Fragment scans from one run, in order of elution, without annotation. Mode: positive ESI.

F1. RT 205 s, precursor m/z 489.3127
89.0574 ... 656; 133.0883 ... 662; 177.1090 ... 999; 221.1438 ... 437; 230.9559 ... 468; 232.1235 ... 462; 243.1460 ... 475; 342.6975 ... 450; 437.8599 ... 437; 472.2863 ... 493; 472.7840 ... 437; 479.2795 ... 418; 481.3013 ... 768; 483.2744 ... 606

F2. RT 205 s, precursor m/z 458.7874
89.0582 ... 999; 133.0853 ... 471; 144.0728 ... 308; 177.1115 ... 253; 188.1029 ... 273; 199.1277 ... 293; 221.1395 ... 213; 239.1477 ... 215; 243.1499 ... 280; 265.1660 ... 318; 274.1774 ... 205; 397.2479 ... 215; 451.3022 ... 198; 458.7870 ... 273

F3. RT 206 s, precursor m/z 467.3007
89.0597 ... 503; 102.0672 ... 398; 133.0854 ... 999; 155.0973 ... 464; 177.1110 ... 656; 208.1436 ... 347; 243.1543 ... 328; 254.1419 ... 640; 450.2640 ... 624; 451.2662 ... 273; 458.7903 ... 617; 459.2892 ... 406; 461.2586 ... 835; 461.7669 ... 722

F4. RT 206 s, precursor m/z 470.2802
89.0610 ... 618; 89.0761 ... 443; 111.0460 ... 488; 133.0824 ... 999; 166.0901 ... 466; 177.1056 ... 415; 199.1271 ... 719; 210.1169 ... 696; 309.1866 ... 393; 450.7743 ... 500; 459.2864 ... 746; 459.7993 ... 427; 461.2632 ... 713; 461.7716 ... 477

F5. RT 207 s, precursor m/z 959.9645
185.0783 ... 566; 321.2001 ... 518; 391.1432 ... 626; 472.0604 ... 614; 664.9387 ... 746; 703.3984 ... 481; 829.9716 ... 566; 841.4828 ... 806; 897.9274 ... 493; 901.1591 ... 493; 940.9829 ... 662; 957.9724 ... 734; 958.0198 ... 541; 959.9698 ... 999

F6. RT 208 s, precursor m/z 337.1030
133.0919 ... 452; 165.0437 ... 525; 231.0464 ... 321; 247.0612 ... 496; 269.0760 ... 416; 289.1295 ... 277; 297.3129 ... 357; 313.1633 ... 503; 314.1468 ... 729; 314.9742 ... 350; 318.3029 ... 335; 321.2785 ... 321; 335.0673 ... 270; 337.1045 ... 999

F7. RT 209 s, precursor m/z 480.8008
89.0583 ... 589; 107.0709 ... 129; 133.0843 ... 999; 155.0984 ... 296; 177.1105 ... 710; 188.1029 ... 488; 199.1256 ... 294; 210.1173 ... 135; 221.1403 ... 463; 228.7346 ... 139; 233.1301 ... 146; 355.0246 ... 131; 426.9713 ... 133; 472.2870 ... 281

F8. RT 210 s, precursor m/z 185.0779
99.0643 ... 277; 109.0532 ... 400; 116.0695 ... 348; 117.9598 ... 290; 126.9896 ... 438; 127.0927 ... 522; 143.9583 ... 271; 158.1451 ... 232; 161.9654 ... 277; 163.1110 ... 387; 164.8829 ... 232; 169.0856 ... 374; 183.1768 ... 200; 185.0773 ... 999

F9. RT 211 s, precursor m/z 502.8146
89.0586 ... 958; 124.0781 ... 262; 133.0863 ... 999; 155.1033 ... 286; 161.1215 ... 249; 177.1150 ... 440; 221.1405 ... 869; 222.1412 ... 283; 265.1675 ... 303; 287.1791 ... 280; 480.5686 ... 269; 494.7958 ... 252; 501.1450 ... 239; 501.2616 ... 293

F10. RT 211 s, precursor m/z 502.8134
89.0600 ... 634; 117.1106 ... 225; 133.0859 ... 682; 177.1127 ... 999; 177.1391 ... 208; 188.1013 ... 362; 199.1240 ... 320; 221.1390 ... 485; 252.1619 ... 288; 283.1688 ... 205; 350.1681 ... 234; 494.3015 ... 325; 494.7923 ... 211; 502.8201 ... 291

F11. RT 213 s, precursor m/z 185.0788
97.0916 ... 301; 109.0635 ... 276; 117.9792 ... 199; 125.0343 ... 286; 125.9924 ... 199; 131.0290 ... 276; 143.9964 ... 276; 149.0788 ... 378; 156.1340 ... 228; 157.1417 ... 335; 160.9701 ... 223; 163.1122 ... 213; 181.1279 ... 388; 185.0784 ... 999

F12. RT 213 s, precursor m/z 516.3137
79.9541 ... 244; 87.0487 ... 262; 89.0611 ... 635; 102.0667 ... 306; 133.0842 ... 959; 155.0985 ... 463; 164.1027 ... 295; 164.8522 ... 241; 175.0966 ... 467; 177.1085 ... 474; 199.1227 ... 470; 213.0074 ... 259; 221.1384 ... 999; 243.1537 ... 434

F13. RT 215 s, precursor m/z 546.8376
89.0605 ... 400; 115.9639 ... 197; 133.0868 ... 999; 134.0869 ... 185; 144.0775 ... 185; 177.1136 ... 362; 188.0982 ... 225; 199.1230 ... 200; 223.1408 ... 203; 243.1540 ... 200; 265.1725 ... 200; 331.8293 ... 205; 538.8329 ... 220; 546.8364 ... 345

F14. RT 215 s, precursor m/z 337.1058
105.0689 ... 281; 172.1183 ... 197; 255.0269 ... 188; 265.8639 ... 225; 271.1017 ... 277; 275.0867 ... 216; 278.0887 ... 225; 279.0111 ... 192; 297.0663 ... 188; 319.1655 ... 249; 320.2888 ... 295; 327.9693 ... 202; 331.2067 ... 197; 337.1064 ... 999

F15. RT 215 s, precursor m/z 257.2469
89.0564 ... 880; 149.9491 ... 373; 154.1654 ... 600; 173.1527 ... 999; 209.0165 ... 679; 257.2473 ... 626

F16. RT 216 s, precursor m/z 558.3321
89.0578 ... 665; 102.0687 ... 251; 133.0841 ... 347; 144.0771 ... 223; 177.1096 ... 267; 221.1372 ... 999; 295.6939 ... 216; 318.2002 ... 210; 538.3437 ... 239; 546.8383 ... 325; 547.3339 ... 229; 549.4940 ... 216; 549.8016 ... 296; 558.3341 ... 258

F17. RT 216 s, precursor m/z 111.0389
82.0727 ... 196; 87.0038 ... 470; 88.0229 ... 418; 93.9538 ... 94; 97.0290 ... 999; 99.0132 ... 572

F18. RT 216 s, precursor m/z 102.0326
79.0174 ... 561; 85.0694 ... 231; 88.0251 ... 545; 96.9839 ... 66; 97.0270 ... 999; 97.0916 ... 281

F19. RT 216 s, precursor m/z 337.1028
123.1258 ... 203; 125.0280 ... 165; 172.1366 ... 203; 218.8792 ... 248; 262.9482 ... 165; 274.1050 ... 146; 275.1560 ... 199; 277.0157 ... 184; 291.1121 ... 229; 293.1628 ... 233; 314.1387 ... 180; 319.1655 ... 188; 335.2384 ... 180; 337.1037 ... 999

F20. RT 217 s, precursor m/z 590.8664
133.0851 ... 700; 144.0776 ... 458; 208.1380 ... 426; 221.1380 ... 999; 287.1825 ... 407; 311.1650 ... 407; 331.1960 ... 490; 339.7211 ... 452; 340.7169 ... 452; 342.7014 ... 433; 361.2322 ... 484; 466.4580 ... 414; 538.3346 ... 433; 589.3022 ... 414

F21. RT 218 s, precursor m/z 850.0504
174.0460 ... 582; 296.1043 ... 404; 324.9236 ... 423; 332.9022 ... 364; 383.1094 ... 331; 387.9966 ... 351; 471.9657 ... 377; 492.9944 ... 344; 707.2794 ... 351; 807.9954 ... 999; 809.0032 ... 377; 809.0410 ... 430; 847.6130 ... 344; 850.0438 ... 668

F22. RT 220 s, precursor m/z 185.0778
95.0727 ... 210; 97.9888 ... 195; 99.0623 ... 199; 127.1038 ... 214; 139.0795 ... 289; 144.9306 ... 131; 145.1245 ... 173; 153.0565 ... 225; 163.1182 ... 143; 169.1320 ... 192; 169.9888 ... 139; 181.1310 ... 109; 185.0772 ... 999

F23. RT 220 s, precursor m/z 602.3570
133.0865 ... 999; 155.0948 ... 659; 166.0873 ... 427; 175.0991 ... 446; 221.1390 ... 440; 265.1705 ... 502; 296.1964 ... 434; 400.7593 ... 408; 569.3540 ... 402; 591.3594 ... 402; 593.8481 ... 408; 599.3776 ... 817; 599.8805 ... 528; 602.3600 ... 427

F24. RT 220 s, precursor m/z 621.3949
89.0573 ... 357; 133.0838 ... 999; 166.0821 ... 369; 177.1080 ... 606; 254.7189 ... 375; 276.1591 ... 428; 357.2340 ... 446; 368.7135 ... 380; 422.9303 ... 375; 492.2878 ... 380; 523.2703 ... 399; 612.8687 ... 470; 615.3439 ... 684; 621.3907 ... 785

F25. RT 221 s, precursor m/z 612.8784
87.0482 ... 552; 89.0608 ... 999; 124.0783 ... 512; 131.0676 ... 495; 133.0831 ... 512; 177.1111 ... 682; 221.1348 ... 966; 249.9945 ... 495; 252.1697 ... 479; 254.1291 ... 463; 254.1513 ... 552; 274.1674 ... 569; 462.1140 ... 617; 561.3609 ... 512

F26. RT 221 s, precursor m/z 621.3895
89.0589 ... 926; 133.0864 ... 314; 208.1435 ... 225; 221.1367 ... 244; 254.1432 ... 379; 276.1525 ... 225; 298.1677 ... 376; 371.2257 ... 244; 612.8798 ... 943; 613.3762 ... 511; 613.8785 ... 396; 615.3550 ... 440; 615.8481 ... 314; 621.3953 ... 999

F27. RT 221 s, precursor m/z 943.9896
185.0757 ... 372; 226.9520 ... 287; 297.2133 ... 444; 341.2341 ... 379; 358.0799 ... 483; 470.8428 ... 353; 481.6801 ... 366; 498.8685 ... 340; 572.0657 ... 327; 743.8657 ... 327; 765.2772 ... 287; 782.1314 ... 340; 878.9713 ... 359; 943.9927 ... 999

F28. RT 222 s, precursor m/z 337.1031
95.0863 ... 431; 133.0827 ... 301; 235.1955 ... 272; 243.0714 ... 307; 269.0939 ... 267; 279.1105 ... 284; 279.2500 ... 250; 279.7917 ... 318; 291.1251 ... 539; 314.1401 ... 335; 315.2175 ... 250; 319.2837 ... 426; 331.2209 ... 278; 337.1043 ... 999

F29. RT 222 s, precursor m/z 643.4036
133.0815 ... 570; 166.1052 ... 578; 177.1133 ... 944; 195.1260 ... 429; 243.0404 ... 437; 283.1738 ... 453; 289.1598 ... 445; 302.1760 ... 460; 461.3450 ... 460; 515.8253 ... 515; 534.5031 ... 523; 635.4229 ... 507; 635.8840 ... 999; 637.8793 ... 406

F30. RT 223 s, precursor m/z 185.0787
120.0460 ... 169; 125.9856 ... 172; 141.0629 ... 198; 145.1016 ... 198; 148.0271 ... 130; 154.0518 ... 182; 162.0062 ... 221; 163.1133 ... 610; 164.9798 ... 149; 167.1445 ... 110; 178.9981 ... 201; 179.9942 ... 237; 181.1242 ... 162; 185.0783 ... 999

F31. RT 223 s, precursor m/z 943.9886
299.1393 ... 370; 461.9475 ... 277; 556.0419 ... 271; 557.2003 ... 358; 561.6484 ... 277; 596.6745 ... 300; 600.8580 ... 294; 661.5594 ... 347; 670.9910 ... 294; 677.4537 ... 289; 782.3152 ... 427; 879.4963 ... 329; 940.9949 ... 318; 943.9880 ... 999

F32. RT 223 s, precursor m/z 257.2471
95.0515 ... 999; 130.9698 ... 427; 133.0896 ... 183; 159.1340 ... 621; 163.0753 ... 707; 215.1510 ... 549; 219.2057 ... 500; 239.1389 ... 439; 240.2068 ... 488; 240.9931 ... 549; 241.1351 ... 621

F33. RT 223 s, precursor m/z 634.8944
89.0586 ... 327; 133.0865 ... 999; 177.1122 ... 297; 230.1558 ... 235; 244.1544 ... 266; 252.1650 ... 235; 274.1787 ... 232; 310.2046 ... 252; 353.2288 ... 249; 371.2373 ... 280; 426.0761 ... 242; 494.8275 ... 303; 626.3828 ... 232; 634.8995 ... 334

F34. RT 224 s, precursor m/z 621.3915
233.0784 ... 705; 281.9809 ... 867; 291.1307 ... 999; 307.1555 ... 955; 352.9411 ... 823; 359.2434 ... 779; 372.1917 ... 764; 376.8970 ... 808; 393.2021 ... 676; 422.0846 ... 735; 434.9941 ... 852; 479.2836 ... 735; 610.8548 ... 705; 621.3926 ... 749

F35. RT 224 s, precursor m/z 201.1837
89.0592 ... 429; 97.1073 ... 233; 103.0719 ... 201; 121.0982 ... 201; 136.9240 ... 273; 137.0939 ... 201; 143.0461 ... 233; 159.9728 ... 209; 179.1099 ... 558; 180.1303 ... 237; 181.1644 ... 193; 183.1535 ... 201; 196.9939 ... 241; 201.1877 ... 999

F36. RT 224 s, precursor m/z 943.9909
353.1243 ... 175; 531.0667 ... 212; 677.2573 ... 267; 699.0239 ... 161; 705.0972 ... 170; 759.0322 ... 170; 779.3879 ... 198; 790.8683 ... 212; 801.0367 ... 189; 900.7952 ... 189; 920.0015 ... 212; 922.0105 ... 212; 931.0753 ... 193; 943.9944 ... 999

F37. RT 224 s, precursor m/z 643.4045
89.0620 ... 620; 146.0913 ... 547; 147.0613 ... 631; 243.1460 ... 999; 275.1592 ... 547; 342.8558 ... 579; 414.2511 ... 579; 446.9039 ... 558; 490.0544 ... 589; 498.9444 ... 547; 531.4974 ... 568; 541.2904 ... 599; 628.3523 ... 610; 638.8758 ... 778

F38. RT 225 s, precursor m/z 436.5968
102.0677 ... 612; 116.0738 ... 222; 133.0854 ... 999; 140.0942 ... 210; 155.1003 ... 302; 175.0992 ... 218; 177.1105 ... 338; 199.1234 ... 282; 210.1245 ... 218; 221.1430 ... 258; 244.1389 ... 210; 245.0717 ... 222; 315.1860 ... 226; 317.6897 ... 262

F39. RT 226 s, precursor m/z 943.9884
157.0818 ... 229; 185.0758 ... 282; 228.1126 ... 210; 367.8134 ... 191; 525.1413 ... 268; 537.9008 ... 220; 614.1071 ... 215; 623.9945 ... 191; 741.2497 ... 201; 752.5067 ... 220; 762.5690 ... 196; 798.9675 ... 239; 823.9119 ... 163; 943.9982 ... 999

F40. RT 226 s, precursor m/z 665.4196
87.0649 ... 202; 90.0658 ... 196; 131.0737 ... 398; 133.0873 ... 344; 166.0874 ... 241; 177.1121 ... 302; 250.1801 ... 225; 296.1828 ... 228; 432.5059 ... 206; 645.3439 ... 190; 658.3984 ... 193; 659.4547 ... 196; 662.3817 ... 196; 665.4206 ... 999

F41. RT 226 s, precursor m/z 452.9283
122.0627 ... 302; 124.0819 ... 350; 133.0844 ... 999; 142.0943 ... 294; 177.1138 ... 285; 199.1230 ... 280; 207.7824 ... 280; 210.1302 ... 372; 221.1380 ... 478; 232.1356 ... 298; 254.1468 ... 307; 290.1750 ... 355; 393.2140 ... 390; 417.8965 ... 381

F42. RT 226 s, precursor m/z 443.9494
89.0599 ... 999; 155.0973 ... 567; 164.1026 ... 477; 177.1102 ... 549; 191.7859 ... 612; 199.1202 ... 459; 210.1216 ... 531; 221.1452 ... 513; 233.7923 ... 558; 265.1609 ... 756; 287.1622 ... 567; 309.6902 ... 603; 358.0049 ... 612; 394.2041 ... 495

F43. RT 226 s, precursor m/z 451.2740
87.0416 ... 407; 89.0582 ... 681; 120.0787 ... 407; 133.0871 ... 815; 156.1190 ... 465; 166.0884 ... 471; 177.1078 ... 999; 189.0947 ... 407; 199.1230 ... 522; 221.1822 ... 598; 287.1925 ... 579; 364.8987 ... 407; 432.9442 ... 414; 444.2643 ... 414

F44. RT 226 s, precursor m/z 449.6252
80.0608 ... 380; 87.0464 ... 456; 89.0579 ... 999; 102.0664 ... 403; 124.0806 ... 380; 146.0932 ... 800; 157.0834 ... 421; 164.1103 ... 356; 177.1112 ... 409; 177.1438 ... 432; 178.1165 ... 380; 194.0640 ... 350; 275.1493 ... 555; 438.2801 ... 362

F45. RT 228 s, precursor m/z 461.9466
89.0587 ... 999; 102.0681 ... 563; 131.0723 ... 265; 133.0868 ... 923; 134.1146 ... 327; 146.0925 ... 322; 155.0971 ... 554; 171.9750 ... 275; 177.1110 ... 876; 186.1186 ... 298; 199.1212 ... 568; 221.1358 ... 781; 311.2070 ... 294; 333.1271 ... 298

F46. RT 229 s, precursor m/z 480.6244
89.0571 ... 547; 102.0680 ... 342; 124.0829 ... 192; 133.0859 ... 999; 175.0976 ... 194; 177.1116 ... 529; 188.1018 ... 197; 221.1399 ... 279; 232.1260 ... 314; 243.1462 ... 312; 265.1654 ... 457; 278.1452 ... 189; 286.1627 ... 227; 475.2797 ... 276

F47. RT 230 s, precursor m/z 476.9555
89.0576 ... 519; 102.0680 ... 791; 124.0851 ... 843; 133.0896 ... 999; 146.0908 ... 479; 177.1140 ... 866; 186.1159 ... 399; 190.1241 ... 468; 195.0957 ... 439; 212.1351 ... 456; 243.1554 ... 439; 267.1784 ... 387; 334.0566 ... 375; 460.2816 ... 375

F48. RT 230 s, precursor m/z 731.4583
89.0499 ... 533; 89.0621 ... 503; 133.0846 ... 511; 175.0940 ... 488; 214.9704 ... 584; 221.1350 ... 562; 230.1620 ... 459; 298.1672 ... 525; 407.1687 ... 444; 720.6280 ... 429; 722.9600 ... 651; 723.4391 ... 525; 725.9477 ... 459; 731.4567 ... 999

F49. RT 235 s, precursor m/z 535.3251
89.0598 ... 587; 102.0665 ... 275; 111.0701 ... 206; 124.0815 ... 318; 133.0853 ... 999; 134.0869 ... 189; 146.0938 ... 246; 155.0975 ... 408; 175.0907 ... 148; 177.1133 ... 556; 199.1230 ... 212; 221.1392 ... 281; 243.1460 ... 150; 300.1912 ... 198

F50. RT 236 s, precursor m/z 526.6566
80.0555 ... 559; 99.8812 ... 574; 102.0707 ... 626; 133.0885 ... 552; 155.0999 ... 507; 164.1027 ... 455; 168.1098 ... 462; 177.1144 ... 999; 199.1299 ... 552; 210.1159 ... 462; 261.1364 ... 567; 265.1669 ... 492; 287.0309 ... 462; 295.6870 ... 440

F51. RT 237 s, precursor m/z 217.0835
111.0426 ... 358; 111.0824 ... 193; 147.0515 ... 261; 173.0453 ... 312; 175.1069 ... 352; 182.1664 ... 335; 199.0107 ... 278; 200.0581 ... 307; 201.1111 ... 329; 201.1838 ... 250; 207.1666 ... 465; 217.0840 ... 999

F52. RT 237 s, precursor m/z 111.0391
87.0018 ... 718; 88.0023 ... 999; 97.0347 ... 999; 98.9337 ... 281; 99.0099 ... 900; 99.9467 ... 239; 108.0196 ... 872

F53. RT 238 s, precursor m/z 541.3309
89.0573 ... 463; 131.9704 ... 495; 133.0873 ... 999; 146.0912 ... 503; 155.0948 ... 430; 185.0844 ... 447; 199.1201 ... 447; 221.1377 ... 617; 243.1489 ... 479; 265.1645 ... 512; 291.9486 ... 552; 408.9471 ... 463; 507.5007 ... 975; 516.4983 ... 682

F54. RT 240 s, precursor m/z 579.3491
97.9652 ... 381; 102.0712 ... 430; 124.0792 ... 441; 133.0849 ... 839; 144.0798 ... 381; 164.1025 ... 397; 168.1020 ... 441; 177.1113 ... 955; 199.1235 ... 999; 221.1402 ... 574; 228.1335 ... 375; 229.8091 ... 453; 309.8510 ... 381; 320.1839 ... 420

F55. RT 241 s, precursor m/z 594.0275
102.0674 ... 999; 124.0828 ... 385; 133.0884 ... 758; 146.0902 ... 528; 155.0922 ... 379; 168.1097 ... 459; 177.1134 ... 821; 191.0927 ... 459; 199.1237 ... 729; 221.1392 ... 660; 223.1585 ... 425; 240.1482 ... 390; 243.1555 ... 689; 265.1705 ... 454

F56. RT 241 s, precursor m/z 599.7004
89.0582 ... 779; 90.0619 ... 277; 124.0793 ... 308; 133.0881 ... 999; 144.0751 ... 273; 164.1025 ... 528; 217.1091 ... 334; 221.1398 ... 436; 228.1275 ... 269; 232.1355 ... 299; 241.1258 ... 295; 254.1513 ... 334; 265.1673 ... 273; 591.3641 ... 282

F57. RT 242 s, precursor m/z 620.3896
89.0609 ... 799; 102.0709 ... 587; 124.0769 ... 537; 133.0852 ... 999; 155.0957 ... 668; 177.1126 ... 824; 181.0546 ... 431; 199.1481 ... 437; 243.1494 ... 749; 254.1462 ... 506; 265.1721 ... 568; 268.9879 ... 431; 289.1767 ... 431; 309.2004 ... 481

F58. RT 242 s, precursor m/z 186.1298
86.9555 ... 268; 125.9878 ... 307; 127.0925 ... 320; 145.1089 ... 216; 146.1008 ... 238; 148.9670 ... 169; 160.9775 ... 82; 163.1131 ... 999; 175.9234 ... 203; 179.9755 ... 182; 181.1218 ... 982; 186.1292 ... 770

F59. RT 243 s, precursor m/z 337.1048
115.0735 ... 286; 192.9494 ... 337; 205.0148 ... 375; 253.0938 ... 286; 260.0771 ... 255; 270.2413 ... 388; 273.2826 ... 318; 289.1158 ... 312; 291.1136 ... 318; 297.0694 ... 356; 313.2194 ... 439; 317.0732 ... 274; 321.3140 ... 312; 337.1084 ... 999

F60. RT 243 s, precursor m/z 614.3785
111.0761 ... 491; 117.0933 ... 434; 124.0781 ... 565; 133.0846 ... 999; 134.8406 ... 434; 177.1119 ... 516; 197.0998 ... 483; 199.1288 ... 614; 257.1104 ... 434; 278.0984 ... 467; 359.2621 ... 434; 373.0511 ... 434; 549.2838 ... 516; 611.9802 ... 549

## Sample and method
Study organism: Homo sapiens
Instrument: maXis
Method: UPLC-Q-TOF maXis positive mode
Material: personal beauty product
Study: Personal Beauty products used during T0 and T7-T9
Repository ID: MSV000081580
